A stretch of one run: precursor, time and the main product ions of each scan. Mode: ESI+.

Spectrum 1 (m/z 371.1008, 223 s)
[355.0688, 100]|[341.1185, 35]|
[195.1195, 13]|[200.2485, 12]|
[143.0186, 10]|[195.2406, 10]|
[195.0620, 9]|[195.1812, 9]|
[195.0824, 9]|[195.1998, 8]|
[195.1536, 8]|[343.0235, 7]|
[348.9180, 7]|[195.0981, 6]|
[343.0807, 6]|[341.1666, 6]|
[195.9668, 5]|[143.0988, 5]

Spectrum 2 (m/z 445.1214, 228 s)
[429.0876, 100]|[341.1784, 30]|
[341.1415, 21]|[200.2471, 14]|
[270.1947, 14]|[343.0180, 13]|
[409.2846, 13]|[195.1134, 11]|
[352.9051, 11]|[195.1444, 10]|
[195.2357, 10]|[120.0871, 10]|
[322.6613, 10]|[195.1331, 9]|
[195.2135, 9]|[348.9051, 9]|
[168.0792, 9]|[195.1948, 8]

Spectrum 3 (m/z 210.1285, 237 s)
[192.0951, 100]|[193.1014, 41]|
[192.0733, 29]|[191.0886, 24]|
[200.2495, 19]|[190.9806, 16]|
[195.2402, 14]|[195.2001, 14]|
[195.1714, 13]|[191.0060, 13]|
[190.9922, 13]|[195.0897, 12]|
[195.1253, 11]|[190.9652, 10]|
[191.0197, 10]|[195.0645, 7]|
[120.1114, 7]|[168.0860, 6]

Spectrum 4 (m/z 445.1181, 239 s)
[429.0884, 100]|[341.1430, 45]|
[352.9600, 16]|[200.2489, 15]|
[341.0144, 15]|[270.2350, 15]|
[341.1013, 14]|[195.2047, 13]|
[343.0194, 12]|[195.1537, 11]|
[195.1699, 11]|[341.1930, 11]|
[195.2412, 10]|[120.1055, 10]|
[195.2180, 10]|[409.3496, 10]|
[322.8762, 10]|[322.6597, 8]

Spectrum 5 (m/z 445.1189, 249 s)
[429.0883, 100]|[341.1524, 51]|
[200.2499, 19]|[195.0928, 17]|
[195.1687, 13]|[195.1372, 13]|
[195.2130, 13]|[195.1984, 12]|
[343.0217, 10]|[142.9983, 10]|
[352.9468, 8]|[168.0809, 8]|
[143.0150, 8]|[341.0130, 7]|
[270.1298, 7]|[120.1576, 7]|
[168.1132, 7]|[282.0875, 7]

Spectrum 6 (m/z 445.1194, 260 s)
[429.0879, 100]|[341.1563, 52]|
[200.2466, 24]|[270.1975, 20]|
[352.9099, 19]|[195.2190, 18]|
[343.0288, 18]|[341.0150, 17]|
[409.2908, 17]|[195.2035, 14]|
[195.1500, 13]|[341.1139, 12]|
[120.0876, 12]|[195.1382, 11]|
[172.9270, 9]|[195.1675, 9]|
[168.0856, 9]|[195.2448, 8]

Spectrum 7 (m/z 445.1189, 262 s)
[429.0877, 100]|[341.1467, 49]|
[200.2445, 19]|[270.1963, 18]|
[352.9137, 16]|[195.1332, 15]|
[195.1941, 15]|[409.2912, 15]|
[195.0739, 15]|[195.0389, 12]|
[195.0575, 11]|[343.0431, 11]|
[120.0889, 10]|[341.0172, 10]|
[341.2448, 9]|[359.0228, 9]|
[195.0142, 8]|[195.1727, 8]

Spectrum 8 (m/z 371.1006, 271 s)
[355.0693, 100]|[341.1779, 45]|
[200.2475, 16]|[270.2145, 14]|
[195.0832, 13]|[352.9320, 13]|
[195.2305, 12]|[195.1635, 11]|
[195.1313, 11]|[120.0979, 10]|
[343.0394, 10]|[195.1915, 9]|
[94.8916, 8]|[172.9403, 8]|
[195.1171, 7]|[156.8583, 7]|
[142.9267, 6]|[341.1279, 6]

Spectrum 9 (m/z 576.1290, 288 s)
[397.0700, 100]|[341.1292, 32]|
[571.7736, 20]|[466.9184, 16]|
[195.1985, 13]|[343.0384, 12]|
[200.2460, 12]|[352.9827, 9]|
[270.2523, 9]|[409.3767, 9]|
[195.1173, 8]|[474.9019, 7]|
[480.4502, 6]|[341.0254, 6]|
[341.2403, 6]|[156.8810, 5]|
[172.9614, 5]|[195.1388, 5]

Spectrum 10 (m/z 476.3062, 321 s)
[459.2789, 100]|[341.1589, 35]|
[466.9263, 19]|[200.2446, 13]|
[195.1468, 12]|[195.2232, 12]|
[343.0475, 11]|[270.1990, 10]|
[352.9128, 9]|[120.0895, 9]|
[466.8560, 7]|[409.2907, 6]|
[348.9256, 6]|[142.9160, 5]|
[172.9270, 5]|[323.0128, 5]|
[156.8517, 5]|[331.1126, 4]

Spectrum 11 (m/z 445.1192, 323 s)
[429.0881, 100]|[341.1531, 55]|
[270.2006, 22]|[200.2429, 19]|
[343.0423, 17]|[341.0179, 17]|
[352.9177, 16]|[195.1380, 16]|
[359.0299, 14]|[322.6896, 14]|
[120.0895, 13]|[195.2125, 13]|
[409.3003, 12]|[195.1766, 12]|
[172.9280, 11]|[195.1952, 10]|
[168.0899, 10]|[195.1168, 9]

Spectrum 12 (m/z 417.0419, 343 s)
[338.0562, 100]|[341.1603, 19]|
[270.2213, 7]|[352.9440, 6]|
[195.2243, 6]|[200.2393, 6]|
[195.1526, 6]|[409.3289, 5]|
[195.1922, 5]|[343.0364, 5]|
[120.0986, 5]|[322.7012, 4]|
[195.1741, 4]|[172.9422, 3]|
[156.8643, 3]|[250.1195, 3]|
[195.1335, 3]|[341.2712, 3]

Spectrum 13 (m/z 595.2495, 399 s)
[419.2169, 100]|[341.1775, 29]|
[466.8948, 27]|[305.1867, 26]|
[341.1374, 25]|[572.1016, 24]|
[293.1852, 19]|[180.1018, 17]|
[200.2408, 15]|[343.0267, 14]|
[195.2030, 13]|[195.1311, 12]|
[195.2505, 11]|[195.1694, 11]|
[195.2332, 9]|[168.0843, 9]|
[195.1144, 8]|[571.9601, 7]

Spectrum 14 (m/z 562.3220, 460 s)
[386.2896, 100]|[341.1768, 22]|
[466.9086, 16]|[352.9401, 8]|
[200.2442, 8]|[343.0321, 8]|
[270.2158, 7]|[195.2513, 7]|
[195.2314, 6]|[474.9308, 6]|
[409.3209, 5]|[341.2492, 5]|
[341.1245, 5]|[323.0338, 4]|
[480.3854, 4]|[479.7716, 4]|
[322.9845, 3]|[322.9077, 3]

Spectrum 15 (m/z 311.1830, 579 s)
[293.1743, 100]|[237.1119, 49]|
[255.1225, 41]|[270.2133, 3]|
[195.1588, 2]|[200.2437, 2]

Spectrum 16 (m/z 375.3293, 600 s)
[313.2369, 100]|[211.2054, 27]|
[341.1774, 11]|[353.1485, 6]|
[343.0206, 4]|[173.0435, 4]|
[195.1700, 3]|[195.1211, 3]|
[200.2434, 3]|[143.0114, 3]|
[123.1163, 3]|[195.2035, 3]|
[195.2320, 2]|[195.2504, 2]|
[322.7274, 2]|[109.1005, 2]

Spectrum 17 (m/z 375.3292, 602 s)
[313.2368, 100]|[211.2053, 29]|
[341.1538, 13]|[195.1789, 5]|
[352.9165, 5]|[270.2009, 4]|
[343.0163, 4]|[200.2424, 3]|
[123.1171, 3]|[322.7871, 3]|
[137.1318, 3]|[195.1613, 2]|
[120.0881, 2]

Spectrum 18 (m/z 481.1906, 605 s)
[401.2339, 100]|[341.1858, 29]|
[341.1479, 28]|[466.8912, 28]|
[200.2433, 18]|[343.0215, 16]|
[270.2045, 15]|[195.1878, 13]|
[352.9240, 13]|[120.0924, 12]|
[341.0464, 12]|[348.9247, 10]|
[409.3092, 10]|[322.7995, 10]|
[195.2168, 9]|[340.9719, 8]|
[322.7072, 8]|[322.8357, 7]

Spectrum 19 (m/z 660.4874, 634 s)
[643.4623, 100]|[341.2037, 29]|
[571.6530, 19]|[466.9173, 15]|
[200.2422, 11]|[503.3049, 10]|
[343.0404, 9]|[352.9130, 9]|
[195.1681, 9]|[409.2905, 9]|
[270.1975, 8]|[195.2395, 7]|
[341.2573, 7]|[474.9231, 6]|
[195.1497, 6]|[480.3527, 5]|
[599.4388, 5]|[341.3151, 5]

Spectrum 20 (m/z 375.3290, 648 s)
[313.2367, 100]|[341.1601, 42]|
[211.2052, 25]|[200.2422, 16]|
[195.1666, 12]|[343.0421, 12]|
[195.2035, 10]|[322.7689, 9]|
[341.1076, 8]|[270.2626, 8]|
[341.2049, 7]|[168.0917, 7]|
[195.1418, 7]|[195.2162, 7]|
[322.8871, 7]|[270.1884, 7]|
[195.2354, 6]|[143.0072, 6]

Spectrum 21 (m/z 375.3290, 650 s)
[313.2369, 100]|[341.1651, 48]|
[211.2050, 20]|[352.9336, 19]|
[270.2130, 18]|[200.2420, 17]|
[120.0955, 17]|[195.2012, 14]|
[343.0482, 13]|[195.2184, 11]|
[172.9367, 10]|[195.1802, 10]|
[322.7957, 8]|[341.2784, 8]|
[142.9243, 8]|[195.1556, 6]|
[322.9156, 6]|[197.8323, 6]

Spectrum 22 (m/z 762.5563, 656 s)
[745.5289, 100]|[341.1821, 53]|
[672.3426, 34]|[571.7557, 27]|
[466.9075, 24]|[352.9754, 17]|
[200.2428, 15]|[195.2399, 15]|
[343.0306, 13]|[270.2242, 13]|
[270.2439, 13]|[195.1686, 12]|
[352.9398, 12]|[474.9434, 12]|
[195.2099, 11]|[353.2151, 10]|
[341.1288, 10]|[341.2224, 10]

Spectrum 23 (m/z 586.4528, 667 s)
[569.4252, 100]|[341.1965, 44]|
[466.9016, 25]|[571.6874, 20]|
[200.2430, 17]|[195.2318, 13]|
[571.6020, 13]|[270.1848, 12]|
[195.1553, 12]|[322.7123, 12]|
[409.3206, 10]|[415.2565, 10]|
[348.8988, 10]|[474.8948, 9]|
[343.0295, 9]|[172.9222, 8]|
[352.8890, 8]|[195.1953, 8]

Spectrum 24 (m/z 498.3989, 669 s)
[481.3728, 100]|[341.1629, 15]|
[466.8960, 9]|[195.2295, 6]|
[195.1466, 5]|[200.2431, 5]|
[287.2569, 4]|[343.0268, 4]|
[327.2008, 4]|[195.1786, 4]|
[322.7227, 4]|[474.9109, 4]|
[341.1118, 3]|[356.3323, 3]|
[143.0092, 3]|[348.9151, 2]|
[195.0204, 2]|[343.0685, 2]

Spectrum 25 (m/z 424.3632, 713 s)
[407.3363, 100]|[341.2106, 46]|
[195.2190, 19]|[343.0514, 15]|
[200.2404, 14]|[195.1443, 14]|
[270.1930, 12]|[195.1264, 12]|
[195.1756, 12]|[322.6999, 12]|
[195.1627, 11]|[352.9023, 11]|
[120.0886, 10]|[195.1042, 9]|
[270.2256, 8]|[352.9605, 8]|
[341.1615, 8]|[195.0782, 7]

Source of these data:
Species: Homo sapiens
Instrument: LTQ Orbitrap
Study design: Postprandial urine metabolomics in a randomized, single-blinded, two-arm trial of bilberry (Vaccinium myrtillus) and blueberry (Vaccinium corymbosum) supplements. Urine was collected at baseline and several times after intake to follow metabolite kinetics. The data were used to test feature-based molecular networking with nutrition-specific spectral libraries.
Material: urine
Method: positive ionization, DDA, LTQ Orbitrap
Treatment: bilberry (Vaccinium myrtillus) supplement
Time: 360 min
Title: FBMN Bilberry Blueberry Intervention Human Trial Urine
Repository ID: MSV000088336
